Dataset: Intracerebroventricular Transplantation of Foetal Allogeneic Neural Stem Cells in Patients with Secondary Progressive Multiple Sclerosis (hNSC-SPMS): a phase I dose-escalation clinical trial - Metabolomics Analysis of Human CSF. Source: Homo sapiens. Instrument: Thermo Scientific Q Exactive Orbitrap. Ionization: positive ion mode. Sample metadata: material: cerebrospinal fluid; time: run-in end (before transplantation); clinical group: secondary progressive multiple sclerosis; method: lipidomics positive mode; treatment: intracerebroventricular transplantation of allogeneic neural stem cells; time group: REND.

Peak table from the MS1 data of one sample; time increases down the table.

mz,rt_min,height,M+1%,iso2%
352.968,0.43,1.0e5,-,-
397.141,0.43,8.7e4,-,-
197.101,0.43,8.4e4,-,-
291.193,0.43,8.1e4,-,-
489.225,0.43,7.9e4,-,-
222.056,0.43,7.8e4,-,-
415.052,0.43,7.7e4,-,-
483.271,0.43,7.2e4,-,-
204.993,0.43,6.5e4,-,-
409.256,0.43,6.2e4,-,-
634.150,0.45,1.5e5,-,-
298.178,0.45,1.2e5,-,-
635.148,0.45,1.0e5,-,-
488.110,0.45,6.8e4,-,-
247.180,0.45,6.0e4,-,-
427.068,0.45,5.9e4,-,-
649.123,0.48,1.2e5,60,-
507.094,0.48,5.4e4,-,-
413.090,0.48,4.7e4,-,-
281.952,0.48,4.4e4,-,-
434.971,0.48,3.9e4,-,-
151.024,0.48,2.6e4,-,-
228.196,0.50,2.1e5,18,-
502.316,0.50,2.1e5,33,-
739.021,0.50,1.2e5,36,-
163.075,0.50,8.1e4,-,-
821.023,0.50,6.0e4,-,-
762.982,0.50,5.7e4,-,-
680.979,0.50,5.5e4,-,-
451.002,0.50,3.8e4,-,-
614.954,0.50,3.7e4,-,-
778.959,0.50,3.2e4,-,-
844.985,0.50,3.2e4,-,-
657.018,0.52,1.9e5,33,-
590.993,0.52,1.3e5,-,-
672.995,0.52,9.2e4,-,-
598.977,0.52,6.1e4,-,-
754.998,0.52,5.5e4,-,-
617.004,0.52,5.0e4,-,-
271.226,0.52,3.6e4,-,-
211.169,0.52,3.6e4,-,-
508.990,0.54,2.2e5,-,-
353.070,0.54,9.6e4,-,-
345.988,0.54,5.5e4,-,-
251.181,0.54,5.4e4,-,-
550.972,0.54,2.6e4,-,-
192.138,0.56,6.2e4,-,-
262.177,0.56,5.4e4,-,-
427.991,0.56,2.4e4,-,-
289.981,0.56,1.9e4,-,-
330.009,0.58,1.9e5,-,-
241.141,0.58,9.3e4,-,-
206.027,0.58,8.8e4,-,-
424.217,0.58,2.2e4,-,-
452.998,0.60,8.5e4,-,-
222.005,0.60,7.9e4,-,-
198.989,0.60,5.7e4,-,-
535.002,0.60,5.3e4,-,-
509.993,0.60,3.5e4,-,-
336.251,0.60,2.2e4,-,-
426.987,0.63,2.0e5,-,-
355.028,0.63,1.1e5,-,-
363.955,0.63,6.1e4,-,-
183.011,0.63,5.3e4,-,-
360.958,0.63,5.2e4,-,-
225.148,0.63,3.8e4,-,-
420.331,0.63,2.8e4,-,-
489.070,0.63,2.4e4,-,-
439.187,0.63,2.1e4,-,-
429.047,0.65,2.0e5,-,-
241.036,0.65,5.5e4,-,-
415.151,0.65,5.1e4,-,-
505.198,0.65,4.9e4,-,-
411.272,0.65,2.6e4,-,-
350.209,0.65,2.5e4,-,-
635.023,0.65,2.3e4,-,-
569.192,0.65,2.2e4,-,-
487.280,0.65,2.1e4,-,-
288.992,0.67,1.4e5,15,16
407.101,0.67,5.1e4,-,-
369.262,0.67,4.2e4,-,-
385.119,0.67,4.0e4,-,-
276.193,0.67,4.0e4,-,-
247.079,0.67,3.7e4,-,-
140.068,0.67,2.2e4,-,-
265.053,0.69,2.2e5,-,-
345.047,0.69,9.6e4,28,-
327.008,0.69,8.4e4,-,-
339.042,0.69,7.7e4,-,-
331.188,0.69,7.5e4,-,-
279.030,0.69,7.0e4,-,-
350.987,0.69,7.0e4,-,-
251.000,0.69,5.0e4,-,-
286.036,0.69,4.5e4,-,-
367.028,0.69,4.5e4,-,-
361.024,0.69,4.2e4,-,-
367.245,0.69,3.9e4,-,-
358.066,0.69,2.1e4,-,-
221.117,0.71,3.6e4,-,-
553.021,0.71,3.0e4,-,-
228.021,0.76,2.2e5,-,-
317.089,0.76,2.0e5,-,-
271.048,0.76,1.9e5,-,-
283.047,0.76,1.9e5,-,-
397.083,0.76,1.7e5,33,29
249.057,0.76,1.6e5,-,-
229.019,0.76,1.6e5,-,-
333.119,0.76,1.5e5,-,-
284.121,0.76,1.5e5,-,-
230.001,0.76,1.4e5,-,-
250.056,0.76,1.4e5,-,-
266.069,0.76,1.4e5,-,-
331.106,0.76,1.3e5,-,-
329.126,0.76,1.3e5,-,-
209.011,0.76,1.2e5,-,-
251.037,0.76,1.1e5,-,-
137.719,0.76,1.0e5,-,-
334.116,0.76,1.0e5,-,-
230.981,0.76,1.0e5,-,-
210.991,0.76,1.0e5,-,-
252.035,0.76,9.4e4,-,-
230.998,0.76,9.2e4,-,-
338.108,0.76,8.8e4,-,-
375.030,0.76,7.4e4,-,-
180.978,0.76,7.2e4,-,-
286.099,0.76,7.1e4,-,-
253.016,0.76,6.7e4,-,-
359.119,0.76,6.5e4,-,-
253.996,0.76,6.4e4,-,-
268.979,0.76,6.2e4,-,-
170.118,0.76,5.9e4,-,-
266.087,0.76,5.9e4,-,-
287.097,0.76,5.5e4,-,-
419.065,0.76,5.4e4,-,-
288.078,0.76,4.5e4,-,-
441.047,0.76,4.4e4,-,-
192.980,0.76,4.4e4,-,-
208.032,0.76,4.4e4,-,-
209.028,0.76,4.2e4,-,-
209.153,0.76,4.1e4,-,-
247.011,0.76,4.1e4,-,-
289.076,0.76,3.5e4,-,-
179.876,0.76,3.3e4,-,-
203.093,0.76,2.7e4,-,-
762.178,0.76,2.6e4,-,-
331.284,0.76,2.0e4,-,-
671.245,0.76,1.6e4,-,-
285.117,0.78,1.2e5,-,-
265.089,0.78,6.2e4,-,-
254.014,0.78,5.2e4,-,-
413.060,0.78,4.2e4,-,-
270.068,0.78,4.0e4,-,-
191.000,0.78,3.5e4,-,-
211.144,0.78,2.1e4,-,-
503.107,0.78,1.9e4,-,-
288.253,0.80,1.0e5,-,-
310.235,0.80,4.9e4,-,-
370.995,0.80,4.5e4,-,-
568.999,0.80,3.0e4,-,-
612.165,0.80,2.2e4,-,-
439.200,0.82,1.9e5,-,-
397.201,0.82,1.6e5,-,-
295.117,0.82,1.3e5,-,-
446.253,0.82,1.2e5,25,-
519.197,0.82,1.0e5,-,-
135.080,0.82,9.6e4,-,-
846.441,0.82,9.0e4,-,-
488.300,0.82,8.4e4,27,-
529.291,0.82,7.1e4,-,-
455.253,0.82,6.6e4,-,-
504.296,0.82,5.4e4,-,-
206.077,0.82,5.4e4,-,-
516.332,0.82,5.3e4,-,-
471.018,0.82,5.3e4,-,-
490.280,0.82,5.1e4,-,-
299.220,0.82,2.9e4,-,-
446.981,0.82,2.8e4,-,-
593.158,0.82,2.8e4,-,-
595.010,0.82,2.3e4,-,-
220.971,0.82,2.3e4,-,-
146.118,0.82,1.9e4,-,-
168.113,0.82,1.7e4,-,-
183.061,0.84,1.1e5,-,-
255.193,0.84,7.5e4,-,-
513.007,0.84,3.6e4,-,-
182.032,0.84,2.6e4,-,-
596.223,0.84,2.4e4,-,-
206.989,0.84,2.2e4,-,-
540.147,0.84,1.8e4,-,-
155.118,0.84,1.7e4,-,-
528.983,0.84,1.7e4,-,-
391.012,0.86,2.6e4,-,-
158.118,0.86,2.5e4,-,-
183.098,0.86,2.4e4,-,-
515.275,0.86,1.9e4,-,-
142.035,0.88,2.1e5,-,-
486.996,0.88,5.8e4,-,-
431.004,0.88,5.3e4,-,-
362.957,0.88,3.8e4,-,-
350.002,0.88,2.3e4,-,-
249.185,0.88,2.3e4,-,-
472.020,0.88,1.9e4,-,-
404.993,0.91,7.1e4,27,-
343.295,0.91,4.3e4,-,-
202.056,0.91,3.5e4,-,-
199.075,0.91,2.0e4,-,-
185.059,0.91,1.8e4,-,-
160.082,0.91,1.6e4,-,-
763.180,0.91,1.6e4,-,-
335.125,0.93,5.5e4,-,-
206.175,0.93,2.4e4,-,-
280.954,0.93,2.1e4,-,-
148.133,0.93,1.7e4,-,-
160.045,0.95,4.9e4,-,-
353.070,0.95,3.1e4,-,-
347.005,0.95,2.6e4,-,-
486.095,0.97,5.2e4,-,-
390.017,0.97,3.1e4,-,-
457.198,0.97,2.3e4,-,-
776.231,0.97,1.7e4,-,-
301.141,0.99,2.0e5,18,-
318.240,0.99,9.6e4,-,-
202.129,0.99,3.3e4,-,-
209.081,0.99,3.2e4,-,-
390.298,0.99,2.9e4,-,-
143.036,0.99,2.8e4,-,-
381.167,0.99,2.2e4,-,-
297.262,0.99,2.2e4,-,-
176.023,0.99,1.9e4,-,-
334.214,0.99,1.8e4,-,-
154.120,0.99,1.6e4,-,-
505.199,1.01,3.1e4,-,-
228.269,1.01,2.9e4,-,-
354.311,1.01,2.9e4,-,-
300.024,1.01,2.5e4,-,-
218.107,1.01,2.2e4,-,-
195.054,1.01,2.1e4,-,-
201.097,1.01,1.8e4,-,-
218.033,1.01,1.7e4,-,-
363.156,1.04,2.1e4,-,-
198.185,1.04,2.0e4,-,-
743.240,1.04,1.9e4,-,-
505.086,1.04,1.9e4,-,-
389.015,1.06,8.2e4,-,-
429.047,1.06,4.9e4,-,-
399.251,1.06,4.4e4,-,-
199.039,1.06,4.1e4,-,-
221.087,1.06,3.6e4,-,-
241.216,1.06,2.6e4,-,-
439.187,1.06,2.4e4,-,-
420.970,1.06,2.2e4,-,-
368.072,1.06,2.2e4,-,-
424.217,1.06,1.7e4,-,-
487.188,1.06,1.6e4,-,-
225.072,1.06,1.6e4,-,-
184.133,1.06,1.5e4,-,-
413.073,1.08,1.4e5,31,19
297.204,1.08,1.2e5,-,-
487.092,1.08,1.1e5,42,28
269.211,1.08,6.3e4,-,-
503.066,1.08,6.0e4,-,-
204.090,1.08,4.3e4,-,-
255.232,1.08,2.4e4,-,-
173.078,1.08,2.3e4,-,-
140.986,1.08,2.2e4,-,-
374.081,1.08,1.9e4,-,-
499.246,1.08,1.8e4,-,-
139.123,1.08,1.8e4,-,-
304.079,1.08,1.7e4,-,-
175.985,1.08,1.6e4,-,-
326.024,1.08,1.6e4,-,-
230.175,1.08,1.4e4,-,-
257.211,1.10,3.6e4,-,-
448.100,1.10,2.5e4,-,-
465.110,1.10,2.5e4,-,-
307.063,1.10,2.4e4,-,-
487.280,1.10,2.3e4,-,-
361.102,1.10,2.2e4,-,-
179.076,1.12,7.0e4,-,-
349.001,1.12,7.0e4,-,-
331.188,1.12,4.3e4,-,-
385.120,1.12,3.8e4,-,-
290.269,1.12,2.7e4,-,-
329.268,1.12,2.2e4,-,-
467.262,1.12,2.2e4,-,-
338.968,1.12,2.2e4,-,-
264.171,1.12,2.1e4,-,-
237.101,1.12,1.6e4,-,-
158.012,1.14,1.2e5,-,-
327.253,1.14,6.5e4,-,-
221.117,1.14,4.7e4,-,-
379.130,1.14,2.7e4,-,-
364.979,1.14,2.4e4,-,-
521.183,1.14,2.0e4,-,-
244.103,1.17,6.3e4,-,-
185.082,1.19,1.7e5,17,-
166.054,1.19,5.5e4,-,-
597.200,1.19,4.0e4,-,-
366.300,1.19,3.2e4,-,-
284.029,1.21,2.2e5,-,-
179.877,1.21,2.2e5,-,-
393.105,1.21,2.1e5,-,-
191.071,1.21,2.1e5,-,-
253.016,1.21,2.1e5,-,-
152.024,1.21,2.1e5,-,-
373.081,1.21,2.0e5,-,-
285.027,1.21,2.0e5,-,-
267.034,1.21,2.0e5,-,-
192.979,1.21,1.9e5,-,-
357.139,1.21,1.9e5,-,-
194.030,1.21,1.9e5,-,-
208.031,1.21,1.9e5,-,-
266.998,1.21,1.8e5,-,-
170.034,1.21,1.7e5,-,-
265.090,1.21,1.7e5,-,-
192.091,1.21,1.6e5,-,-
253.996,1.21,1.6e5,-,-
254.014,1.21,1.5e5,-,-
251.003,1.21,1.5e5,-,-
343.089,1.21,1.5e5,-,-
333.118,1.21,1.5e5,-,-
266.087,1.21,1.5e5,-,-
177.125,1.21,1.4e5,-,-
303.055,1.21,1.4e5,-,-
288.078,1.21,1.4e5,-,-
287.097,1.21,1.4e5,-,-
213.078,1.21,1.4e5,-,-
133.013,1.21,1.3e5,-,-
433.063,1.21,1.2e5,-,-
473.100,1.21,1.2e5,-,-
270.068,1.21,1.2e5,-,-
289.076,1.21,1.2e5,-,-
308.025,1.21,1.1e5,-,-
487.079,1.21,1.1e5,-,-
193.050,1.21,1.1e5,-,-
268.088,1.21,1.1e5,-,-
234.007,1.21,9.9e4,-,-
413.061,1.21,9.7e4,-,-
334.115,1.21,9.0e4,-,-
286.009,1.21,8.7e4,-,-
247.012,1.21,8.7e4,-,-
171.031,1.21,8.4e4,-,-
396.070,1.21,7.7e4,-,-
208.040,1.21,7.0e4,-,-
449.050,1.21,6.9e4,-,-
125.100,1.21,6.8e4,-,-
134.639,1.21,6.6e4,-,-
271.066,1.21,6.6e4,-,-
176.019,1.21,6.4e4,-,-
194.047,1.21,5.5e4,-,-
290.058,1.21,5.5e4,-,-
419.065,1.21,5.1e4,-,-
176.984,1.21,4.6e4,-,-
345.067,1.21,4.0e4,-,-
515.066,1.21,3.8e4,-,-
308.116,1.21,3.8e4,-,-
763.179,1.21,3.3e4,-,-
329.126,1.23,1.9e5,25,-
473.081,1.23,1.1e5,-,-
298.274,1.23,9.4e4,-,-
320.256,1.23,8.9e4,-,-
185.086,1.23,6.7e4,-,-
382.044,1.23,6.4e4,-,-
291.038,1.23,5.6e4,-,-
237.079,1.23,4.1e4,-,-
345.102,1.23,4.0e4,-,-
333.085,1.23,4.0e4,-,-
294.243,1.23,3.8e4,-,-
327.095,1.23,3.6e4,-,-
517.061,1.23,3.4e4,-,-
371.316,1.23,3.4e4,-,-
671.217,1.23,3.3e4,-,-
471.214,1.23,3.0e4,-,-
140.002,1.25,2.2e5,-,-
373.294,1.25,1.9e5,25,-
411.250,1.25,1.4e5,30,-
397.293,1.25,1.2e5,-,-
288.253,1.25,1.2e5,-,-
361.007,1.25,1.1e5,-,-
431.348,1.25,1.0e5,-,-
489.058,1.25,5.3e4,-,-
455.253,1.25,5.1e4,-,-
184.045,1.25,4.2e4,-,-
274.274,1.25,4.0e4,-,-
227.200,1.25,3.8e4,-,-
283.263,1.25,3.4e4,-,-
281.247,1.25,3.1e4,-,-
328.091,1.25,3.0e4,-,-
247.242,1.25,2.7e4,-,-
390.321,1.27,1.1e5,-,-
304.300,1.29,6.1e4,-,-
255.193,1.29,5.4e4,-,-
227.106,1.29,5.2e4,-,-
313.143,1.29,3.9e4,-,-
158.972,1.29,3.0e4,-,-
130.159,1.29,2.3e4,-,-
241.086,1.31,1.4e5,-,-
322.990,1.31,6.3e4,-,-
269.247,1.31,6.0e4,-,-
183.012,1.31,3.9e4,-,-
